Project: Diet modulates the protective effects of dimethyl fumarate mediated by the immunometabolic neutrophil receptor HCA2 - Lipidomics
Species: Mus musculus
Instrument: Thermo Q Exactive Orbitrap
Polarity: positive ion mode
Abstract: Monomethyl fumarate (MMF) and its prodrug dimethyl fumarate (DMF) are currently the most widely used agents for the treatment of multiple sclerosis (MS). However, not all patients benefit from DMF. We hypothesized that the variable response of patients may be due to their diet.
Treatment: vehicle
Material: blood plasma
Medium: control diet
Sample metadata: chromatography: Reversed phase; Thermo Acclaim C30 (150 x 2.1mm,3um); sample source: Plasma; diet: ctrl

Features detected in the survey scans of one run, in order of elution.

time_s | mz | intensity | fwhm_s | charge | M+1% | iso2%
767 | 1378.0924 | 3.1e6 | 12 | - | - | -
767 | 631.4698 | 8.5e5 | 10 | - | - | -
767 | 1524.1913 | 5.4e5 | 12 | 1 | 79 | -
767 | 1155.7249 | 5.2e5 | 15 | 2 | 95 | -
767 | 738.5760 | 4.8e5 | 12 | - | - | -
767 | 866.5886 | 2.7e5 | 17 | - | - | -
771 | 728.5591 | 9.5e6 | 15 | 1 | 50 | -
771 | 1403.1047 | 7.8e6 | 12 | 1 | 93 | 50
771 | 856.6426 | 3.0e6 | 18 | 1 | 55 | 17
771 | 716.5956 | 2.6e6 | 25 | 1 | 49 | -
771 | 750.5398 | 1.3e6 | 15 | - | - | -
771 | 1413.1249 | 1.1e6 | 12 | - | - | -
771 | 1400.1421 | 7.5e5 | 12 | 1 | 88 | -
771 | 960.7067 | 7.3e5 | 15 | - | - | -
771 | 797.5883 | 4.0e5 | 15 | - | - | -
774 | 1550.2078 | 5.3e6 | 16 | 1 | 92 | 52
774 | 1572.1900 | 4.6e6 | 16 | 1 | 85 | 49
774 | 613.5553 | 4.4e6 | 12 | 1 | 47 | -
774 | 826.5717 | 4.3e6 | 22 | 1 | 59 | 14
774 | 1542.1818 | 3.2e6 | 16 | 1 | 106 | 49
774 | 1516.1659 | 2.1e6 | 12 | 1 | 102 | 50
774 | 966.6958 | 1.9e6 | 12 | 1 | 55 | -
774 | 619.5293 | 1.9e6 | 12 | - | - | -
774 | 1560.2291 | 1.8e6 | 19 | 1 | 95 | 56
774 | 1582.2092 | 1.6e6 | 16 | 1 | 85 | 87
774 | 1191.3923 | 1.5e6 | 16 | 2 | 88 | -
774 | 776.5547 | 1.4e6 | 12 | - | - | -
774 | 1564.1624 | 1.3e6 | 12 | - | - | -
774 | 337.2730 | 1.2e6 | 15 | - | - | -
774 | 847.6648 | 1.1e6 | 26 | - | - | -
774 | 1538.1510 | 1.0e6 | 12 | - | - | -
774 | 339.2887 | 8.2e5 | 12 | - | - | -
774 | 1546.1776 | 8.1e5 | 15 | - | - | -
774 | 881.5918 | 6.4e5 | 28 | - | - | -
774 | 1587.1393 | 5.8e5 | 19 | - | - | -
774 | 1225.8909 | 4.8e5 | 13 | - | - | -
774 | 1540.1556 | 4.7e5 | 12 | - | - | -
774 | 1548.1795 | 3.6e5 | 22 | - | - | -
776 | 1204.4021 | 4.8e6 | 16 | 2 | 152 | -
776 | 1598.7095 | 2.8e6 | 10 | 1 | 65 | -
776 | 1452.1717 | 2.5e6 | 13 | 1 | 91 | -
776 | 1602.2239 | 2.3e6 | 28 | 1 | 59 | -
776 | 811.0997 | 2.2e6 | 22 | 1 | 21 | -
776 | 850.6291 | 2.1e6 | 16 | 1 | 50 | 25
776 | 1588.2294 | 1.6e6 | 13 | 1 | 70 | 38
776 | 1632.7007 | 1.4e6 | 10 | - | - | -
776 | 639.5720 | 1.1e6 | 19 | 1 | 35 | -
776 | 1569.2160 | 1.0e6 | 19 | - | - | -
776 | 1193.4101 | 8.8e5 | 16 | 2 | 120 | -
776 | 1595.2443 | 8.5e5 | 19 | - | - | -
776 | 810.6771 | 8.3e5 | 19 | - | - | -
776 | 1625.2183 | 8.0e5 | 27 | 1 | 117 | 72
776 | 1644.2227 | 7.5e5 | 13 | 2 | 171 | -
776 | 1272.3902 | 6.4e5 | 13 | 2 | 132 | -
776 | 1306.8858 | 6.0e5 | 13 | 2 | 96 | -
776 | 1651.2280 | 5.0e5 | 28 | - | - | -
776 | 1612.2216 | 5.0e5 | 25 | - | - | -
776 | 1202.9211 | 4.7e5 | 13 | 2 | 175 | -
776 | 1596.1839 | 4.3e5 | 25 | 1 | 116 | -
780 | 1600.2894 | 6.3e6 | 13 | - | - | -
780 | 788.6777 | 3.7e6 | 19 | 1 | 42 | -
780 | 1215.9303 | 3.3e6 | 13 | 2 | 172 | -
780 | 1666.1930 | 3.2e6 | 16 | 1 | 111 | 59
780 | 780.5907 | 3.2e6 | 16 | 1 | 26 | -
780 | 848.6132 | 1.6e6 | 22 | - | - | -
780 | 1227.9584 | 1.6e6 | 13 | 2 | 91 | -
780 | 1249.9248 | 1.5e6 | 16 | 2 | 133 | -
780 | 990.7045 | 1.4e6 | 13 | 1 | 63 | 40
780 | 822.1238 | 1.3e6 | 19 | 1 | 47 | -
780 | 1238.3990 | 1.3e6 | 13 | 2 | 147 | -
780 | 799.6062 | 1.3e6 | 16 | 2 | 128 | -
780 | 788.4984 | 1.3e6 | 19 | 1 | 53 | -
780 | 1609.7350 | 1.2e6 | 13 | 2 | 242 | -
780 | 1284.4187 | 1.1e6 | 13 | - | - | -
780 | 751.5251 | 9.7e5 | 22 | - | - | -
780 | 1568.1869 | 8.8e5 | 16 | - | - | -
780 | 812.7491 | 8.6e5 | 13 | - | - | -
780 | 1245.4082 | 6.9e5 | 13 | - | - | -
780 | 788.4762 | 6.9e5 | 22 | - | - | -
780 | 1284.9180 | 6.7e5 | 16 | - | - | -
780 | 874.6695 | 6.1e5 | 25 | - | - | -
780 | 1734.1803 | 6.0e5 | 16 | 1 | 80 | -
780 | 2386.8181 | 5.7e5 | 13 | - | - | -
780 | 1261.4506 | 5.5e5 | 13 | 2 | 142 | -
780 | 1638.2231 | 5.2e5 | 13 | - | - | -
780 | 872.5673 | 4.0e5 | 19 | - | - | -
780 | 1258.9169 | 4.0e5 | 16 | - | - | -
780 | 846.6706 | 3.9e5 | 22 | - | - | -
780 | 1155.6028 | 3.8e5 | 19 | - | - | -
784 | 901.6376 | 4.0e6 | 21 | 1 | 48 | -
784 | 895.5763 | 1.7e6 | 31 | 1 | 46 | -
784 | 1689.2476 | 1.7e6 | 16 | 1 | 106 | 54
784 | 849.6199 | 1.7e6 | 19 | - | - | -
784 | 1644.3158 | 1.6e6 | 13 | 1 | 99 | 58
784 | 892.6032 | 1.1e6 | 31 | 1 | 73 | -
784 | 922.6116 | 3.4e5 | 28 | - | - | -
787 | 742.6114 | 6.6e6 | 25 | 1 | 48 | 10
787 | 946.5734 | 2.5e6 | 28 | 1 | 47 | -
787 | 1014.5623 | 1.1e6 | 31 | 1 | 53 | -
787 | 868.5552 | 1.0e6 | 28 | 1 | 64 | 48
787 | 969.6244 | 8.2e5 | 21 | 1 | 74 | -
787 | 1082.5482 | 7.4e5 | 31 | 1 | 48 | -
787 | 1037.6110 | 5.2e5 | 15 | - | - | -
787 | 916.6041 | 3.0e5 | 17 | - | - | -
787 | 915.6572 | 2.9e5 | 11 | - | - | -
787 | 936.5440 | 2.9e5 | 15 | - | - | -
787 | 1105.6024 | 2.8e5 | 11 | - | - | -
790 | 960.5926 | 4.0e5 | 28 | 1 | 68 | -
790 | 1096.5674 | 3.8e5 | 12 | 1 | 57 | -
790 | 1479.1349 | 3.6e5 | 12 | - | - | -
790 | 1150.5374 | 3.3e5 | 12 | - | - | -
790 | 1028.5773 | 3.0e5 | 17 | - | - | -
790 | 876.5676 | 3.0e5 | 11 | 1 | 66 | -
790 | 712.5862 | 2.2e5 | 15 | - | - | -
793 | 1624.2174 | 8.2e5 | 9 | - | - | -
793 | 929.7327 | 7.4e5 | 12 | 1 | 59 | -
793 | 803.6622 | 6.2e5 | 12 | 1 | 42 | -
793 | 734.6062 | 5.6e5 | 23 | 1 | 62 | -
793 | 717.5446 | 4.6e5 | 15 | - | - | -
793 | 1499.9325 | 4.1e5 | 15 | 1 | 97 | -
793 | 1167.8129 | 4.0e5 | 12 | 1 | 71 | -
793 | 862.5940 | 3.9e5 | 30 | - | - | -
793 | 686.5744 | 3.5e5 | 12 | - | - | -
795 | 691.5288 | 1.0e6 | 15 | 1 | 49 | -
795 | 1482.9060 | 8.3e5 | 17 | 1 | 80 | 89
795 | 879.6243 | 8.2e5 | 11 | 1 | 62 | -
795 | 663.5723 | 6.6e5 | 14 | 1 | 44 | -
795 | 884.5765 | 6.5e5 | 20 | 1 | 60 | -
795 | 1504.8864 | 5.6e5 | 14 | 1 | 71 | 78
795 | 1189.7925 | 5.1e5 | 12 | - | - | -
795 | 906.5597 | 3.7e5 | 17 | 1 | 64 | -
795 | 1519.1877 | 3.0e5 | 12 | - | - | -
795 | 873.6850 | 2.6e5 | 11 | - | - | -
795 | 385.2734 | 2.4e5 | 12 | - | - | -
798 | 730.5754 | 7.4e6 | 14 | 1 | 46 | 10
798 | 860.6141 | 6.0e6 | 16 | 1 | 55 | -
798 | 904.6018 | 3.1e6 | 20 | 1 | 53 | 16
798 | 698.2556 | 2.8e6 | 11 | 1 | 62 | 51
798 | 589.5557 | 2.7e6 | 14 | 1 | 47 | 9
798 | 1398.1488 | 2.5e6 | 14 | 1 | 92 | 48
798 | 752.5576 | 1.7e6 | 14 | 1 | 53 | -
798 | 990.7042 | 1.0e6 | 14 | - | - | -
798 | 756.6356 | 9.9e5 | 14 | 1 | 48 | -
798 | 928.6017 | 8.5e5 | 20 | 1 | 65 | -
798 | 774.5405 | 7.5e5 | 14 | 1 | 47 | -
798 | 852.5885 | 5.0e5 | 14 | 1 | 58 | -
798 | 1421.2048 | 4.9e5 | 12 | 1 | 97 | -
798 | 968.7125 | 4.2e5 | 26 | 1 | 77 | -
798 | 842.5261 | 3.3e5 | 11 | - | - | -
798 | 800.5592 | 3.3e5 | 16 | 1 | 56 | -
801 | 605.5850 | 6.3e6 | 15 | 1 | 38 | 9
801 | 778.6184 | 2.7e6 | 14 | 1 | 47 | -
801 | 626.5141 | 1.9e6 | 15 | 1 | 38 | 11
801 | 875.6233 | 1.7e6 | 16 | 1 | 44 | 14
801 | 1424.1646 | 1.6e6 | 12 | 1 | 88 | 49
801 | 738.6247 | 1.2e6 | 14 | 1 | 45 | -
801 | 778.5767 | 1.2e6 | 16 | 1 | 55 | -
801 | 1395.1879 | 9.1e5 | 12 | 1 | 86 | -
801 | 346.3330 | 7.6e5 | 11 | - | - | -
801 | 569.5412 | 7.4e5 | 15 | - | - | -
801 | 299.2577 | 7.4e5 | 11 | - | - | -
801 | 678.5282 | 6.1e5 | 11 | 1 | 46 | -
801 | 943.6115 | 4.8e5 | 19 | 1 | 59 | -
801 | 921.5928 | 4.3e5 | 16 | 1 | 49 | -
801 | 844.6187 | 4.2e5 | 28 | 1 | 56 | -
801 | 604.5781 | 4.2e5 | 11 | - | - | -
801 | 576.5714 | 4.0e5 | 12 | - | - | -
801 | 772.5874 | 3.9e5 | 16 | 1 | 35 | -
801 | 1011.5977 | 3.8e5 | 16 | 1 | 47 | -
801 | 1449.1687 | 3.6e5 | 12 | - | - | -
801 | 633.6157 | 3.3e5 | 11 | - | - | -
801 | 1079.5870 | 2.5e5 | 17 | 1 | 54 | -
801 | 910.5124 | 2.3e5 | 14 | - | - | -
801 | 900.6842 | 2.3e5 | 17 | - | - | -
804 | 609.5341 | 3.5e6 | 15 | - | - | -
804 | 746.5706 | 2.0e6 | 17 | 1 | 50 | -
804 | 1197.0860 | 1.8e6 | 11 | - | - | -
804 | 837.6822 | 3.3e5 | 17 | - | - | -
807 | 798.6379 | 3.3e6 | 22 | 1 | 48 | -
807 | 667.5283 | 2.3e6 | 16 | 1 | 50 | 10
807 | 780.6284 | 1.9e6 | 22 | 1 | 51 | 12
807 | 605.5516 | 9.2e5 | 14 | 1 | 44 | -
807 | 890.6651 | 9.2e5 | 19 | 1 | 57 | 19
807 | 662.5734 | 5.6e5 | 20 | - | - | -
807 | 768.5531 | 5.0e5 | 14 | 1 | 44 | -
807 | 760.6223 | 3.8e5 | 30 | 1 | 55 | -
807 | 1255.0797 | 2.4e5 | 11 | - | - | -
807 | 930.6159 | 2.3e5 | 32 | - | - | -
810 | 824.6529 | 3.6e6 | 22 | 1 | 49 | 10
810 | 1470.9077 | 1.1e6 | 13 | 1 | 78 | 39
810 | 641.5880 | 1.1e6 | 13 | 1 | 48 | -
810 | 792.5920 | 7.9e5 | 13 | 1 | 50 | -
810 | 942.6962 | 7.6e5 | 13 | 1 | 56 | 20
810 | 1492.8886 | 7.2e5 | 16 | 1 | 74 | -
810 | 1487.9342 | 4.5e5 | 13 | 1 | 97 | -
810 | 603.4972 | 3.3e5 | 11 | 1 | 39 | -
810 | 1458.9076 | 3.2e5 | 13 | 1 | 64 | -
810 | 857.6399 | 2.9e5 | 13 | 1 | 54 | -
810 | 1475.9326 | 2.2e5 | 13 | 1 | 66 | -
812 | 830.6491 | 3.7e6 | 12 | 1 | 50 | 16
